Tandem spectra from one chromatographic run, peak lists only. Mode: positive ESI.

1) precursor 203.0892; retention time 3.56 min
61.038 4
84.960 8
120.956 3
122.968 22
134.943 21
136.984 28
137.921 11
138.964 32
144.086 11
148.959 5
152.981 44
154.981 10
164.929 10
166.999 16
170.979 23
171.063 100
180.965 17
185.210 2
203.092 22

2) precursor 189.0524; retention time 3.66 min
56.963 33
60.986 18
80.022 14
80.947 9
84.961 29
86.096 21
100.990 100
104.993 13
108.951 17
120.952 14
122.969 41
124.991 19
134.941 12
136.930 14
138.911 21
138.925 36
138.963 11
140.932 15
152.901 10
170.851 22
170.876 12
170.976 12

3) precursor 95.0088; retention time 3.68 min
62.948 4
62.990 5
64.997 6
75.001 4
76.926 19
76.964 9
77.001 7
78.982 1
92.991 10
93.035 1
95.009 100

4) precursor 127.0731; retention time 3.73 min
56.963 41
58.063 47
60.985 50
61.010 4
62.945 34
64.997 18
75.001 72
76.930 52
79.014 100
80.994 39
84.958 94
84.978 13
94.972 25
109.024 14

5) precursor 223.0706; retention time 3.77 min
84.960 19
88.963 21
94.973 6
101.021 34
114.972 9
115.014 9
118.985 18
127.016 6
127.073 11
128.947 31
145.027 100
146.898 10
152.980 6
162.909 20
163.038 53
164.982 6
169.079 12
172.934 17
172.958 9
178.123 11
187.093 7
205.060 5

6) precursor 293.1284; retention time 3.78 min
56.963 3
82.944 5
98.994 4
102.971 5
110.973 6
114.968 16
143.036 10
166.920 3
176.894 4
188.877 12
188.914 7
189.045 100
195.061 5
199.057 6
207.054 4
220.890 6
223.868 3
224.901 8
224.930 4
238.886 6
238.923 3
247.078 5

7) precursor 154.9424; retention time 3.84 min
84.960 11
90.902 22
95.007 4
98.984 13
104.943 6
108.977 3
108.988 7
118.922 7
122.930 36
122.948 9
123.003 100
124.964 5
127.031 5
135.940 15
136.931 96
138.984 8
154.941 42

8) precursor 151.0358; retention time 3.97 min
58.953 7
61.038 6
68.980 13
69.001 2
73.004 9
76.926 7
83.023 5
88.971 11
104.966 5
118.990 13
120.987 3
122.947 4
132.890 15
132.956 3
133.024 70
151.035 100

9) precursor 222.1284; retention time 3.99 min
59.070 4
74.927 6
80.947 15
84.961 13
98.985 9
100.950 10
110.971 7
117.070 6
132.980 5
140.862 3
141.952 14
158.915 7
164.928 9
186.828 20
190.033 1
222.129 100

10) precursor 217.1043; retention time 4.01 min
74.929 3
111.081 5
156.949 3
166.942 4
180.940 1
184.883 4
185.006 8
185.029 4
198.889 3
198.929 2
198.977 5
199.019 7
199.050 1
199.135 1
200.890 2
200.955 2
205.025 1
217.105 100

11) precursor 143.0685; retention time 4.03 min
55.052 40
70.005 8
75.003 33
78.924 77
84.962 100
84.998 2
99.098 45
111.069 33
124.938 15
124.994 32
136.930 40
143.067 42

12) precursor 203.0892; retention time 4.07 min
70.981 8
84.959 11
97.050 3
122.968 17
142.978 11
152.901 5
152.976 8
158.967 5
166.992 12
170.988 5
171.062 100
185.081 8
203.090 14

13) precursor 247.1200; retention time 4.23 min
72.080 7
98.977 8
118.082 5
136.931 23
137.912 7
140.919 8
150.970 8
152.923 10
153.001 7
164.960 7
178.898 8
178.929 13
178.975 15
182.881 4
182.962 4
196.858 5
196.988 13
198.132 4
210.923 18
215.088 100
228.928 10
247.117 32

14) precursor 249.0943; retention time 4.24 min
52.999 81
75.045 69
80.950 60
82.943 64
83.010 73
84.958 70
98.035 82
121.929 76
129.017 45
129.104 54
135.939 57
156.961 43
159.064 37
182.933 33
182.978 27
189.069 52
192.888 33
198.934 78
212.944 67
216.935 22
217.094 26
231.082 100

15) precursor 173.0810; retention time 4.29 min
57.032 6
58.953 4
84.960 13
85.029 100
95.086 3
106.953 6
108.980 5
110.991 4
116.933 4
118.965 3
122.950 7
124.961 17
126.972 3
131.117 5
134.965 2
136.932 58
140.924 5
140.955 20
141.003 4
154.977 12

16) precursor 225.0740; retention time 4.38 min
56.963 29
83.023 22
84.960 100
99.042 26
121.062 21
136.934 30
145.032 28
147.015 14
150.917 17
154.975 44
156.953 21
162.906 24
165.000 14
165.031 30
174.966 29
186.824 15
188.918 11
192.936 68
193.037 23
206.888 15
222.913 10
225.070 61

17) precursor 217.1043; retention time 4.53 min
56.966 18
84.959 6
112.990 7
124.989 11
130.934 13
138.935 13
140.950 15
143.930 3
154.983 18
160.937 16
166.947 3
166.993 5
168.969 3
171.000 9
180.974 10
181.011 6
184.963 2
185.026 9
185.076 23
199.055 15
200.811 3
217.105 100

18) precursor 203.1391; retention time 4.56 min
86.096 4
100.911 1
134.942 10
142.945 2
143.073 5
152.982 6
154.942 5
166.996 5
170.849 7
170.918 10
170.990 27
171.066 3
171.966 3
183.939 11
185.005 62
185.038 14
185.883 8
185.901 3
193.899 7
194.245 8
203.141 100

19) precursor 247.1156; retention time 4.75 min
84.962 2
152.156 3
167.900 2
170.059 2
180.988 3
182.914 8
187.882 8
196.858 5
200.929 8
211.003 13
214.085 9
215.090 100
228.938 2
247.116 22

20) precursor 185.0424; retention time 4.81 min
56.965 19
60.987 8
74.931 35
84.959 25
88.953 16
104.956 29
111.120 29
118.921 20
118.954 3
120.957 36
122.968 53
123.967 11
135.020 16
136.932 9
136.984 100
152.900 8
152.980 40
166.992 23
185.041 27

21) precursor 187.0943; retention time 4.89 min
56.963 5
68.981 4
86.993 4
111.011 4
112.072 9
118.920 24
118.965 2
120.978 4
124.961 10
126.937 2
136.932 100
136.968 7
138.979 14
140.922 2
140.953 3
168.949 4
187.092 23

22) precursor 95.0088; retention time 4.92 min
62.947 15
74.929 8
75.001 12
75.018 2
76.929 19
76.996 28
92.968 11
92.992 22
93.032 1
95.009 100

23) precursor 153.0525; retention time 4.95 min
56.048 17
70.980 18
74.932 15
77.040 36
83.050 24
88.952 100
91.056 26
92.978 18
93.012 17
95.084 7
99.975 11
102.936 8
103.004 15
105.011 25
111.953 16
119.009 8
120.921 17
120.954 26
120.970 27
121.008 33
122.970 26
134.941 20

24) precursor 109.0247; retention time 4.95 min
58.953 8
75.000 2
76.928 24
76.997 2
79.013 21
80.992 3
84.959 5
90.979 39
92.985 10
95.009 9
107.008 6
109.024 100

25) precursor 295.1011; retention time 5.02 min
53.001 62
83.010 74
84.960 43
112.052 42
142.056 64
157.044 82
159.025 50
186.893 33
194.877 29
212.831 29
212.948 40
222.924 50
226.832 52
226.901 65
242.871 86
244.873 34
244.900 29
244.931 78
247.076 42
257.864 53
258.934 32
277.090 100

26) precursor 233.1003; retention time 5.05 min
52.997 16
68.022 28
84.961 13
93.069 11
95.048 59
98.033 62
111.043 87
127.036 100
136.932 64
139.007 13
152.964 9
156.073 23
171.037 11
171.059 20
186.087 28
195.879 24
196.857 11
205.877 22
215.055 10
215.090 49
215.188 14
233.101 35

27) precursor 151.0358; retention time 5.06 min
62.987 10
74.928 17
76.937 3
83.008 23
83.030 3
86.956 10
87.041 5
88.998 36
90.978 7
91.956 13
94.935 6
103.014 100
105.012 5
106.981 29
108.944 30
119.010 26
119.953 20
121.014 14
132.898 5
133.026 36
142.931 16

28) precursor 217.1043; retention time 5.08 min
56.963 35
58.962 33
74.930 17
84.959 15
90.982 22
91.976 15
93.974 11
120.966 26
122.970 22
134.939 22
140.971 37
148.957 32
152.975 14
166.994 47
168.978 20
170.937 21
184.967 37
185.076 18
195.032 12
198.929 23
199.932 35
217.106 100

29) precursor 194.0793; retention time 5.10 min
58.066 8
60.078 1
129.966 5
134.942 12
134.973 1
158.902 7
159.926 3
162.018 3
168.910 2
176.142 5
176.933 10
176.969 1
194.078 100

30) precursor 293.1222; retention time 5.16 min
59.049 7
67.013 8
68.022 28
80.947 39
98.987 7
111.043 100
112.051 13
127.037 72
136.023 10
142.058 8
144.981 29
156.075 12
186.087 38
190.924 11
193.017 12
202.122 12
203.927 19
242.869 7
242.940 11
245.098 22
257.100 8
275.115 46

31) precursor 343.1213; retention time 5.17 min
80.947 6
157.083 3
171.031 6
173.050 60
189.043 20
209.024 100
210.010 5
232.875 8
232.962 6
246.801 3
246.887 5
247.076 4
264.834 3
270.202 3
275.081 9
284.824 3
292.927 4
306.877 9
307.103 3
307.144 46
307.349 4
308.809 4

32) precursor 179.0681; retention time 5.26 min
56.940 21
56.965 27
68.979 14
74.928 10
83.005 7
84.960 100
88.915 13
93.012 11
100.932 7
114.952 10
118.939 9
118.988 11
131.013 40
132.903 11
143.016 6
143.043 40
147.164 6
158.946 10
160.910 19
160.977 19
161.017 22
165.053 21

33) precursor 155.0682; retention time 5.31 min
64.999 8
74.931 9
76.997 24
78.983 6
79.955 7
86.954 4
90.902 35
90.977 4
92.992 7
95.009 100
106.998 11
109.064 5
118.920 31
119.928 9
120.155 4
122.929 11
122.951 8
123.003 36
123.054 5
124.965 19
136.907 7
136.931 64

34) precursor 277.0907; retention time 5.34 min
83.058 2
84.960 3
112.051 6
142.062 3
180.950 2
189.042 7
197.018 2
209.075 8
230.917 3
236.891 7
240.899 4
241.040 2
244.858 2
244.922 9
245.926 3
251.910 6
258.874 4
258.938 5
259.113 2
265.268 8
267.836 2
277.090 100

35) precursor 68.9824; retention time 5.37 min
68.952 100
68.998 34

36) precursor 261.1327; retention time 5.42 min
52.998 4
68.982 7
84.958 3
95.009 4
98.985 4
122.093 3
125.005 2
136.928 2
141.016 11
152.999 2
161.059 2
174.912 3
183.872 2
196.858 2
206.899 2
210.904 2
224.935 3
242.931 5
242.982 3
243.085 13
250.819 2
261.132 100

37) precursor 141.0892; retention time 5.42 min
55.055 32
68.047 12
76.927 69
77.000 8
79.014 100
95.081 21
96.930 8
104.937 7
106.961 15
107.007 13
108.977 24
109.026 12
118.920 4
122.944 21
123.151 3
136.926 6

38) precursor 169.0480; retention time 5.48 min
84.959 19
90.957 13
94.959 6
118.921 40
119.011 4
133.026 15
136.930 100
136.970 2
137.088 2
138.984 6

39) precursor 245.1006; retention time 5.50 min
83.051 8
84.960 19
91.969 8
180.881 5
180.952 9
183.117 7
185.182 3
186.030 1
194.927 13
194.940 10
198.895 6
198.930 9
208.913 2
208.938 4
209.069 8
213.075 7
216.940 2
226.908 14
226.943 5
245.101 100

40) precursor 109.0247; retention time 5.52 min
76.929 30
76.966 1
79.014 30
84.002 10
84.959 1
90.980 26
107.008 14
107.062 1
109.024 100

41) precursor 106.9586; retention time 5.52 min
59.008 3
68.995 7
74.932 100
75.003 18
77.018 40
84.959 11
88.951 13
89.018 13
90.946 5
106.957 55

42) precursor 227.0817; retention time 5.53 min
84.960 100
90.975 22
116.942 50
136.931 37
138.975 24
140.145 20
148.960 21
150.868 40
151.071 24
162.970 31
176.880 27
176.910 33
182.055 37
182.911 65
190.966 22
194.861 36
194.934 50
199.933 22
209.166 73
210.048 63
221.149 23
227.080 69

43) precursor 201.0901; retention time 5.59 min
74.928 3
80.947 6
84.960 11
98.984 5
102.925 4
118.921 23
118.946 2
120.908 3
122.958 8
126.940 6
130.927 12
136.932 100
137.047 3
146.959 5
155.056 2
162.893 5
164.959 7
167.962 2
168.934 6
169.010 4
187.973 4
196.883 4

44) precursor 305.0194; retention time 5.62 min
78.986 4
84.993 5
99.975 5
127.008 10
134.057 7
139.911 4
150.969 35
152.944 4
155.002 10
166.965 5
169.017 43
174.019 7
197.012 58
198.014 4
198.991 27
205.881 7
212.966 3
255.895 3
261.128 10
268.913 3
273.096 7
287.129 100

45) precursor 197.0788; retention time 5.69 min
56.964 47
83.020 15
84.961 98
84.993 21
100.953 11
102.968 27
116.931 11
130.950 9
133.026 32
139.053 14
139.120 24
142.978 19
146.960 30
147.041 30
150.913 24
153.001 18
161.028 48
166.976 23
178.908 19
178.947 18
178.977 100
188.870 9

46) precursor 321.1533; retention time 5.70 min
112.990 7
118.979 7
145.017 21
189.044 100
211.052 6
220.883 7
226.901 6
234.847 9
240.984 7
246.906 4
249.885 7
256.906 5
257.101 63
259.110 6
275.015 6
275.080 17
284.876 12
284.911 7
289.128 56
302.877 4
303.142 72
321.153 89

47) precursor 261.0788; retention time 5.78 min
82.944 7
84.960 21
136.930 6
156.886 30
156.913 5
162.011 28
178.882 15
182.995 5
196.857 10
196.916 29
197.080 34
210.835 14
210.922 8
211.008 5
212.923 9
215.170 9
224.913 56
229.104 100
242.158 9
242.867 14
242.985 24
243.083 20

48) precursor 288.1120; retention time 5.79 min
75.058 1
130.157 8
220.885 4
220.920 1
223.927 2
251.966 6
255.916 1
256.855 7
256.977 5
262.888 4
270.919 8
271.270 2
284.242 1
288.112 100

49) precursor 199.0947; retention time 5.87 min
56.963 9
74.931 10
84.959 78
88.949 9
102.943 14
120.953 43
122.968 15
129.066 22
134.942 26
136.976 11
137.036 13
138.099 14
138.967 15
148.905 18
148.958 15
150.965 38
154.858 16
166.960 100
168.996 9
180.918 11
180.977 9
199.095 71

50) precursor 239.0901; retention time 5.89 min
60.950 17
68.982 16
71.085 31
83.008 42
84.960 100
112.990 27
143.041 57
145.961 12
159.028 24
160.936 53
162.891 21
174.958 21
176.894 12
179.016 14
180.955 31
188.919 27
202.905 22
206.885 25
219.943 28
220.926 20
220.971 44
239.091 25

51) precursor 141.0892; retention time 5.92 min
76.926 100
76.995 23
79.014 22
95.047 16
96.994 18
108.926 30
109.022 30
109.042 5

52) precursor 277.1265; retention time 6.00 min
53.000 32
68.023 16
83.008 27
84.963 23
96.054 10
98.031 12
110.032 23
111.041 37
112.050 100
141.050 9
142.060 46
155.067 39
163.817 9
171.063 89
173.998 21
181.897 14
194.859 17
200.007 16
200.099 11
229.069 19
240.946 16
259.118 11

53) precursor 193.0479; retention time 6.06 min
59.048 17
68.997 32
84.961 100
100.988 33
124.905 28
128.946 17
128.982 28
129.020 23
130.941 23
135.043 51
135.941 31
142.948 28
147.001 16
149.925 26
152.939 26
154.965 32
156.957 41
160.977 32
165.886 28
174.974 22
174.999 25
193.045 20

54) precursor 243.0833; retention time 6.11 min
84.959 80
99.063 11
150.960 16
153.025 33
167.976 4
168.990 30
172.940 25
178.880 39
178.901 4
178.932 7
192.938 29
195.009 36
204.904 11
206.889 17
206.924 23
210.943 47
210.998 6
220.923 27
224.913 21
224.932 5
225.014 33
243.082 100

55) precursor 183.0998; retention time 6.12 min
68.982 17
69.068 8
84.961 36
99.042 10
108.962 13
112.968 7
115.910 17
118.921 53
118.966 11
120.034 7
120.912 3
120.937 5
135.003 4
136.932 100
136.993 5
138.975 8
139.061 5
139.083 6
147.037 14
150.961 6
164.917 4
164.983 10

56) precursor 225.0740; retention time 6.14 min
84.961 60
86.007 7
98.988 35
111.007 32
116.928 13
127.049 34
128.919 51
148.969 32
151.160 10
160.937 100
161.018 27
162.934 19
167.005 18
174.892 22
188.947 31
189.011 63
192.939 74
196.911 33
206.913 30
207.099 39
213.023 26
225.071 9

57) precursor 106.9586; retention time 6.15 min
59.007 4
74.931 100
75.003 17
77.019 44
78.006 5
78.924 4
78.953 7
84.956 5
88.952 39
89.019 18
92.958 14
93.012 4
97.958 20
106.959 87

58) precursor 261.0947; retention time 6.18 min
56.054 25
67.013 42
68.996 19
87.051 16
111.042 75
112.014 67
125.024 44
126.028 59
139.035 100
142.981 22
155.030 17
157.049 24
165.088 40
170.941 21
194.941 33
196.856 24
197.942 51
204.906 48
211.025 68
224.871 20
242.874 22
261.096 23

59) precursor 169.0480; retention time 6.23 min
59.051 6
60.984 8
81.069 8
85.027 11
101.009 3
103.014 7
116.933 7
118.922 44
119.010 22
121.013 7
122.930 5
122.948 3
133.025 13
136.932 100
136.978 2
137.019 2
140.928 6
141.089 2
151.025 3

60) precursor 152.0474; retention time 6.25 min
59.074 59
63.939 5
74.930 9
86.955 13
88.949 89
88.995 21
90.994 22
95.930 23
101.953 53
104.014 100
105.010 29
105.923 42
105.944 5
118.921 23
120.953 34
134.030 4
134.997 4
136.928 30
136.950 6
146.961 43

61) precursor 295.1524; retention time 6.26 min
136.074 8
182.080 100
212.824 3
245.816 8
245.978 3
262.827 3
262.879 8
262.914 3
262.993 8
266.867 8
276.914 7
276.957 12
276.995 7
295.156 60

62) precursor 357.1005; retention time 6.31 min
189.045 6
215.060 3
233.070 15
277.095 15
298.328 2
300.879 2
321.123 100

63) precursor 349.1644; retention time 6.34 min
123.050 1
189.044 1
204.065 1
242.073 2
270.906 1
298.898 1
305.158 16
310.925 1
317.122 8
319.100 1
331.154 37
331.862 1
332.131 2
349.166 100

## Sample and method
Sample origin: Mus musculus
MS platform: 6545 Q-TOF LC/MS
This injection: treatment: IL-4 engineered extracellular vesicles; extract: chloroform-methanol-water (1:3:1); material: bronchoalveolar lavage fluid; latitude and longitude as deposited: 40.00 N, 83.02 W; health: ARDS (acute respiratory distress syndrome)
Title: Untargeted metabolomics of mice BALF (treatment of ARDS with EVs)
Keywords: BALF, Mouse, ARDS, Lung inflammation, Extracellular vesicles
